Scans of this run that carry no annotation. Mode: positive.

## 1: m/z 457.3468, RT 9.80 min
[
173.126 : 4
188.025 : 7
190.100 : 4
202.055 : 4
203.062 : 4
211.116 : 4
212.929 : 5
219.002 : 4
233.016 : 5
236.055 : 4
290.152 : 5
352.794 : 5
387.006 : 4
388.949 : 4
410.225 : 5
411.271 : 6
413.095 : 4
418.994 : 5
454.329 : 6
455.331 : 11
457.344 : 100
]

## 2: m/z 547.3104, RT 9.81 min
[
87.044 : 5
98.981 : 4
101.067 : 9
137.093 : 6
177.110 : 4
189.013 : 4
211.047 : 7
248.171 : 4
278.119 : 5
298.344 : 4
337.242 : 6
377.240 : 7
409.382 : 4
413.155 : 4
413.242 : 5
479.327 : 100
479.414 : 5
480.170 : 4
480.331 : 18
493.102 : 7
508.367 : 4
544.425 : 11
544.479 : 5
544.895 : 4
545.366 : 15
545.440 : 6
545.498 : 4
547.309 : 50
]

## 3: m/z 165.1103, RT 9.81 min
[
82.069 : 8
122.104 : 7
123.090 : 5
124.050 : 6
124.085 : 100
125.068 : 4
149.085 : 3
165.113 : 73
]

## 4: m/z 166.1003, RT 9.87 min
[
83.060 : 3
84.042 : 3
123.053 : 3
123.080 : 2
124.086 : 100
125.069 : 11
126.069 : 3
147.091 : 5
148.086 : 6
149.076 : 3
]

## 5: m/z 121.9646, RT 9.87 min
[
80.045 : 20
108.947 : 14
121.964 : 100
]

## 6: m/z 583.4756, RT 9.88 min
[
80.950 : 9
81.031 : 10
90.977 : 10
145.097 : 10
170.089 : 8
222.149 : 8
233.015 : 11
255.041 : 7
268.296 : 8
269.878 : 9
280.298 : 13
281.239 : 10
282.279 : 10
340.878 : 7
343.126 : 13
375.956 : 8
452.229 : 12
469.349 : 7
480.325 : 10
524.275 : 7
536.509 : 8
548.541 : 18
566.544 : 35
567.566 : 12
581.270 : 8
581.421 : 9
581.477 : 8
583.479 : 100
]

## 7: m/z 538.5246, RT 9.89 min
[
97.097 : 7
101.069 : 38
141.090 : 6
153.087 : 8
256.266 : 7
264.266 : 100
265.272 : 37
281.096 : 7
281.289 : 7
282.280 : 51
284.296 : 6
304.988 : 7
326.988 : 6
364.950 : 9
417.225 : 6
479.190 : 8
479.288 : 8
479.324 : 29
480.341 : 18
498.971 : 7
502.477 : 6
520.439 : 6
520.507 : 27
521.485 : 7
521.521 : 8
522.501 : 6
535.433 : 8
536.287 : 7
]

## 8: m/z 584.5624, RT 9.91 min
[
115.075 : 17
123.090 : 15
139.040 : 16
140.052 : 17
164.158 : 12
184.133 : 12
226.920 : 18
257.274 : 19
268.295 : 12
280.303 : 23
283.106 : 15
286.269 : 12
298.310 : 72
299.310 : 18
317.325 : 17
430.252 : 13
434.115 : 26
447.964 : 20
536.548 : 14
539.385 : 14
548.534 : 23
566.448 : 21
566.557 : 77
567.552 : 32
568.579 : 13
581.455 : 15
582.358 : 22
584.563 : 100
]

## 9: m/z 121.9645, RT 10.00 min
[
79.043 : 8
94.065 : 10
121.965 : 100
]

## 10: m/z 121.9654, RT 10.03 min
[
106.065 : 10
121.965 : 100
]

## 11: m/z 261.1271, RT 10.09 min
[
90.975 : 12
130.023 : 5
139.075 : 4
151.068 : 6
162.071 : 4
175.086 : 4
192.026 : 4
192.062 : 6
201.112 : 4
219.122 : 8
261.130 : 100
]

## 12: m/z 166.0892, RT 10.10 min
[
77.038 : 3
83.059 : 11
84.044 : 3
108.002 : 4
110.066 : 3
124.085 : 100
125.078 : 6
126.073 : 3
147.091 : 3
148.092 : 8
]

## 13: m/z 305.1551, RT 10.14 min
[
80.044 : 8
87.977 : 6
91.052 : 19
92.057 : 5
101.070 : 4
151.010 : 4
152.006 : 4
168.041 : 5
170.027 : 10
190.020 : 12
191.021 : 3
212.236 : 10
213.235 : 4
236.996 : 6
262.097 : 5
302.714 : 3
303.140 : 8
305.156 : 100
]

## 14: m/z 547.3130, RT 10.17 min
[
97.063 : 4
104.009 : 4
120.943 : 6
124.936 : 12
164.979 : 4
190.974 : 5
197.115 : 4
212.034 : 3
216.920 : 7
233.154 : 5
256.034 : 4
272.980 : 4
299.005 : 5
311.136 : 7
345.234 : 7
379.325 : 5
381.298 : 4
383.207 : 4
465.308 : 4
479.325 : 100
480.321 : 29
482.982 : 4
505.266 : 7
544.432 : 4
544.554 : 4
545.282 : 4
545.366 : 14
547.310 : 12
]

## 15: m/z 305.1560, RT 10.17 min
[
87.978 : 5
91.047 : 5
133.984 : 5
145.014 : 5
147.013 : 5
151.006 : 5
165.071 : 5
168.037 : 4
169.048 : 9
170.026 : 5
190.014 : 23
212.239 : 8
227.022 : 6
258.002 : 9
259.076 : 3
275.104 : 3
303.133 : 6
305.154 : 100
]

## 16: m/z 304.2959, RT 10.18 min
[
80.048 : 33
91.052 : 20
104.009 : 36
113.058 : 26
147.008 : 25
148.011 : 24
151.010 : 20
158.962 : 41
168.038 : 77
169.033 : 33
169.979 : 20
170.032 : 18
190.009 : 26
191.020 : 23
192.066 : 21
210.985 : 17
212.236 : 100
229.770 : 21
236.990 : 24
258.006 : 31
302.305 : 39
]

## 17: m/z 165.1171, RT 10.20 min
[
83.059 : 5
124.044 : 7
124.087 : 100
125.082 : 19
147.089 : 5
148.085 : 26
149.078 : 9
150.118 : 7
]

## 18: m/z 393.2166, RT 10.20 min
[
90.977 : 44
106.930 : 100
135.003 : 46
158.970 : 100
190.021 : 72
195.128 : 70
196.086 : 56
226.950 : 98
264.986 : 58
270.222 : 46
330.656 : 72
334.209 : 42
335.129 : 37
339.760 : 53
354.986 : 74
391.177 : 51
]

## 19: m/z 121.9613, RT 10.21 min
[
80.937 : 12
121.965 : 100
]

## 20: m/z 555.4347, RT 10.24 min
[
87.049 : 12
88.048 : 10
124.085 : 7
133.079 : 11
137.057 : 9
140.069 : 7
177.103 : 11
225.039 : 8
231.206 : 6
249.238 : 10
257.228 : 6
273.178 : 16
278.291 : 7
299.160 : 6
300.196 : 8
327.220 : 41
328.229 : 20
330.240 : 8
408.971 : 9
483.352 : 9
499.207 : 8
536.536 : 6
552.345 : 6
552.628 : 7
553.269 : 12
553.360 : 8
553.470 : 7
555.436 : 100
]

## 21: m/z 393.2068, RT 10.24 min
[
80.947 : 7
135.121 : 8
159.968 : 5
226.959 : 4
293.174 : 5
333.196 : 4
353.283 : 4
358.219 : 5
377.186 : 6
391.199 : 11
391.322 : 7
393.208 : 100
]

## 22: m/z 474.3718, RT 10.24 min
[
98.986 : 24
167.139 : 11
191.105 : 9
234.095 : 19
249.119 : 9
252.045 : 9
267.169 : 7
341.196 : 7
431.319 : 6
431.353 : 6
435.364 : 15
436.356 : 8
459.354 : 6
460.273 : 7
471.288 : 7
471.332 : 34
472.330 : 26
472.438 : 7
474.373 : 100
]

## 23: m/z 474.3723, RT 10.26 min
[
165.053 : 7
203.042 : 9
233.074 : 6
262.105 : 14
302.150 : 7
318.193 : 7
332.205 : 14
342.208 : 8
344.196 : 7
394.410 : 12
402.276 : 7
416.303 : 7
432.341 : 10
471.325 : 54
472.335 : 32
472.427 : 7
474.378 : 100
]

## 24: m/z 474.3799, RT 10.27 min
[
124.937 : 3
191.110 : 5
248.096 : 7
249.119 : 12
260.951 : 4
271.027 : 5
305.175 : 4
346.219 : 4
368.703 : 7
371.185 : 5
405.195 : 4
416.288 : 4
429.332 : 3
430.948 : 5
431.355 : 11
435.359 : 5
436.354 : 4
443.324 : 4
456.318 : 7
458.341 : 4
471.290 : 7
471.329 : 30
472.352 : 17
474.375 : 100
]

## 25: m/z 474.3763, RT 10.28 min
[
77.006 : 7
87.043 : 4
98.981 : 9
100.850 : 4
204.044 : 5
220.074 : 6
249.121 : 8
263.124 : 4
390.266 : 4
431.330 : 3
432.333 : 4
433.207 : 4
444.332 : 4
445.328 : 5
458.350 : 7
471.325 : 13
472.331 : 9
472.375 : 5
474.374 : 100
]

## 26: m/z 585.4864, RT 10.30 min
[
148.087 : 3
248.008 : 2
256.190 : 3
281.899 : 2
297.164 : 2
300.200 : 2
304.344 : 3
327.224 : 2
337.794 : 3
374.925 : 2
440.337 : 3
560.369 : 3
570.531 : 2
582.343 : 11
582.452 : 14
582.853 : 2
582.891 : 3
583.073 : 3
583.270 : 2
583.319 : 2
585.488 : 100
]

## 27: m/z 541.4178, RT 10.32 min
[
82.943 : 6
226.954 : 9
238.221 : 7
266.908 : 8
273.179 : 12
284.292 : 6
286.962 : 8
287.195 : 87
288.194 : 13
299.179 : 7
299.199 : 6
302.325 : 15
345.237 : 10
371.947 : 5
376.340 : 13
379.392 : 7
404.912 : 5
479.347 : 19
480.331 : 10
481.551 : 5
495.831 : 6
499.032 : 10
501.018 : 8
538.305 : 8
539.204 : 7
539.451 : 5
541.417 : 100
]

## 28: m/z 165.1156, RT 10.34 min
[
94.900 : 14
124.086 : 100
147.092 : 17
147.930 : 6
148.064 : 7
148.086 : 19
149.070 : 5
165.113 : 80
]

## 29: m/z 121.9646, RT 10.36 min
[
83.583 : 7
121.964 : 100
]

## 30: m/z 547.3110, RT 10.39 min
[
80.950 : 6
124.932 : 5
162.047 : 7
165.092 : 5
172.977 : 5
179.112 : 7
214.099 : 6
247.169 : 7
304.266 : 5
311.132 : 11
334.041 : 6
340.947 : 5
369.002 : 6
377.005 : 5
404.957 : 5
476.111 : 5
479.324 : 100
480.324 : 28
480.985 : 5
481.256 : 7
481.334 : 6
482.149 : 5
482.319 : 5
497.338 : 5
499.359 : 5
504.992 : 5
545.385 : 20
547.314 : 33
]

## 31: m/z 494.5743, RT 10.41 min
[
85.065 : 40
87.973 : 36
98.106 : 36
98.988 : 40
130.968 : 51
147.013 : 60
148.010 : 51
150.043 : 40
158.961 : 49
175.153 : 59
181.002 : 55
187.042 : 43
227.956 : 41
256.979 : 62
260.941 : 40
281.110 : 47
307.814 : 40
316.318 : 64
318.773 : 51
324.987 : 45
335.265 : 74
375.219 : 38
389.143 : 40
439.832 : 38
450.987 : 57
453.329 : 51
454.340 : 100
492.562 : 68
]

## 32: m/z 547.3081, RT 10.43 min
[
132.040 : 5
151.072 : 6
158.083 : 4
165.089 : 6
166.076 : 5
176.066 : 5
242.930 : 4
263.239 : 6
272.982 : 6
286.998 : 7
293.135 : 5
311.126 : 9
330.933 : 4
341.210 : 4
377.007 : 5
402.991 : 5
409.796 : 4
466.988 : 4
477.007 : 4
479.009 : 5
479.321 : 100
479.850 : 4
479.935 : 4
480.338 : 38
544.379 : 5
544.488 : 4
545.358 : 22
547.314 : 27
]

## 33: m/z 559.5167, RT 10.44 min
[
124.083 : 5
144.100 : 3
152.020 : 4
157.024 : 2
185.001 : 2
190.019 : 2
212.042 : 2
216.926 : 2
226.946 : 3
228.071 : 3
233.173 : 3
264.270 : 3
372.081 : 2
381.292 : 2
400.210 : 2
414.198 : 2
422.961 : 2
435.209 : 2
439.847 : 2
470.309 : 2
510.328 : 3
515.315 : 6
552.799 : 2
557.196 : 2
557.231 : 3
557.360 : 4
557.428 : 3
559.522 : 100
]

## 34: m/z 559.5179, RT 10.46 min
[
87.974 : 1
124.085 : 2
158.962 : 1
165.086 : 3
179.143 : 1
190.135 : 2
216.922 : 1
221.159 : 3
235.979 : 1
241.269 : 2
256.957 : 2
259.014 : 1
281.253 : 2
311.271 : 2
312.325 : 2
324.939 : 2
354.156 : 1
356.966 : 2
368.692 : 2
411.068 : 1
420.876 : 2
423.115 : 1
482.994 : 1
489.005 : 2
515.310 : 2
552.163 : 2
557.405 : 4
559.520 : 100
]

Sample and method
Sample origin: Homo sapiens
Mass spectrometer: maXis
Study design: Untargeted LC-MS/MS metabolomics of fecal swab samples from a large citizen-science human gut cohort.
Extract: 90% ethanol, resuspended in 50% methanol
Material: feces
Clinical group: unhealthy (not otherwise specified)
Data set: AmericanGut3K dataset
